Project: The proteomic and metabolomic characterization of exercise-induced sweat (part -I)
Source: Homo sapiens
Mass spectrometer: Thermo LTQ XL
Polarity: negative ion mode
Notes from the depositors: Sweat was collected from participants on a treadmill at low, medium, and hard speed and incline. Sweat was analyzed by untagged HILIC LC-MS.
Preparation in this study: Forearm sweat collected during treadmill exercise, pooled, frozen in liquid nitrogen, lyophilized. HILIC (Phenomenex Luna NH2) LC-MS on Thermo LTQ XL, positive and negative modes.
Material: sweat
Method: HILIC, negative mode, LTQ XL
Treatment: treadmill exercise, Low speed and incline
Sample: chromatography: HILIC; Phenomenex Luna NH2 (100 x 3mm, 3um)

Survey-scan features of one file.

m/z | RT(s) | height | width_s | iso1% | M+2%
129.056 | 68 | 3.3e4 | 6 | - | -
137.036 | 68 | 4.1e6 | 4 | 6 | -
183.042 | 68 | 4.2e5 | 4 | 8 | -
175.010 | 69 | 1.2e5 | 2 | - | -
186.046 | 69 | 4.2e5 | 3 | - | -
187.043 | 69 | 1.8e6 | 3 | 10 | -
173.013 | 69 | 4.4e5 | 3 | - | -
188.093 | 69 | 1.5e5 | 2 | - | -
221.013 | 69 | 1.1e5 | 2 | - | -
186.810 | 70 | 1.5e5 | 1 | - | -
247.042 | 70 | 7.6e4 | 2 | - | -
227.068 | 71 | 3.4e5 | 3 | - | -
195.812 | 71 | 1.6e5 | 4 | - | -
197.809 | 71 | 2.2e5 | 3 | - | -
199.805 | 71 | 1.1e5 | 2 | - | -
135.031 | 72 | 1.3e7 | 5 | 4 | -
186.794 | 72 | 1.0e5 | 2 | - | -
179.057 | 72 | 4.8e6 | 3 | 7 | -
187.043 | 73 | 1.7e6 | 2 | - | -
133.015 | 76 | 1.9e5 | 7 | - | -
125.002 | 76 | 3.1e6 | 9 | 3 | 32
188.045 | 76 | 4.8e4 | 2 | - | -
117.020 | 77 | 6.0e4 | 9 | - | -
140.976 | 78 | 2.5e5 | 4 | - | -
144.971 | 78 | 9.5e4 | 3 | - | -
125.947 | 78 | 7.3e4 | 4 | - | -
123.950 | 78 | 8.0e4 | 4 | - | -
142.974 | 79 | 2.6e5 | 4 | - | -
193.979 | 80 | 3.6e4 | 1 | - | -
186.799 | 82 | 4.3e4 | 1 | - | -
215.033 | 82 | 2.5e5 | 3 | - | -
217.030 | 82 | 7.0e4 | 5 | - | -
187.043 | 82 | 6.1e5 | 3 | 8 | -
128.036 | 82 | 1.6e5 | 6 | - | -
186.046 | 82 | 1.5e5 | 3 | - | -
225.062 | 82 | 1.0e5 | 4 | - | -
247.041 | 83 | 3.7e4 | 2 | - | -
186.815 | 84 | 3.4e4 | 1 | - | -
133.015 | 85 | 3.6e5 | 10 | - | -
100.962 | 86 | 3.5e4 | 3 | - | -
186.804 | 88 | 3.4e4 | 1 | - | -
257.070 | 91 | 4.4e4 | 4 | - | -
160.062 | 92 | 5.6e4 | 3 | - | -
186.045 | 96 | 3.2e4 | 2 | - | -
129.057 | 97 | 3.1e4 | 2 | - | -
227.105 | 99 | 1.5e5 | 4 | - | -
257.070 | 101 | 4.1e4 | 5 | - | -
186.802 | 101 | 3.0e4 | 3 | - | -
247.040 | 101 | 2.0e4 | 1 | - | -
175.025 | 103 | 7.3e4 | 3 | - | -
186.820 | 105 | 3.4e4 | 1 | - | -
257.069 | 108 | 3.8e4 | 1 | - | -
257.072 | 110 | 3.2e4 | 1 | - | -
186.790 | 110 | 2.8e4 | 2 | - | -
100.961 | 111 | 4.4e4 | 22 | - | -
186.795 | 111 | 2.8e4 | 2 | - | -
129.056 | 112 | 2.7e4 | 7 | - | -
128.960 | 114 | 3.1e4 | 7 | - | -
186.793 | 116 | 3.5e4 | 2 | - | -
186.805 | 120 | 2.8e4 | 1 | - | -
247.041 | 120 | 2.8e4 | 3 | - | -
186.815 | 121 | 2.5e4 | 2 | - | -
145.015 | 121 | 6.6e4 | 4 | - | -
128.960 | 122 | 3.2e4 | 8 | - | -
133.015 | 122 | 3.8e4 | 5 | - | -
105.020 | 124 | 3.4e4 | 5 | - | -
129.057 | 126 | 3.3e4 | 1 | - | -
186.812 | 129 | 3.4e4 | 3 | - | -
129.056 | 129 | 2.6e4 | 5 | - | -
257.070 | 131 | 4.3e4 | 19 | - | -
186.817 | 134 | 2.6e4 | 2 | - | -
128.960 | 136 | 2.9e4 | 3 | - | -
124.008 | 137 | 2.1e5 | 6 | - | -
129.056 | 144 | 2.2e4 | 1 | - | -
146.046 | 145 | 1.7e5 | 5 | - | -
186.810 | 149 | 2.9e4 | 3 | - | -
186.814 | 150 | 2.4e4 | 1 | - | -
137.036 | 151 | 3.4e4 | 5 | - | -
199.072 | 151 | 3.2e4 | 5 | - | -
137.010 | 152 | 2.4e4 | 2 | - | -
186.807 | 155 | 3.2e4 | 3 | - | -
193.054 | 155 | 2.6e4 | 1 | - | -
129.056 | 156 | 2.5e4 | 2 | - | -
167.022 | 157 | 1.3e5 | 5 | - | -
137.036 | 158 | 2.8e4 | 2 | - | -
247.042 | 158 | 2.5e4 | 3 | - | -
193.053 | 159 | 3.3e4 | 1 | - | -
128.960 | 160 | 3.7e4 | 2 | - | -
100.961 | 160 | 3.6e4 | 6 | - | -
137.036 | 160 | 3.4e4 | 3 | - | -
186.795 | 161 | 2.8e4 | 1 | - | -
128.960 | 162 | 3.7e4 | 9 | - | -
193.054 | 163 | 2.7e4 | 2 | - | -
129.056 | 166 | 2.8e4 | 5 | - | -
257.070 | 169 | 8.0e4 | 4 | - | -
249.038 | 169 | 2.2e4 | 2 | - | -
247.042 | 169 | 7.4e4 | 6 | - | -
193.054 | 170 | 3.5e4 | 7 | - | -
137.036 | 170 | 3.4e4 | 6 | - | -
133.015 | 174 | 3.1e4 | 4 | - | -
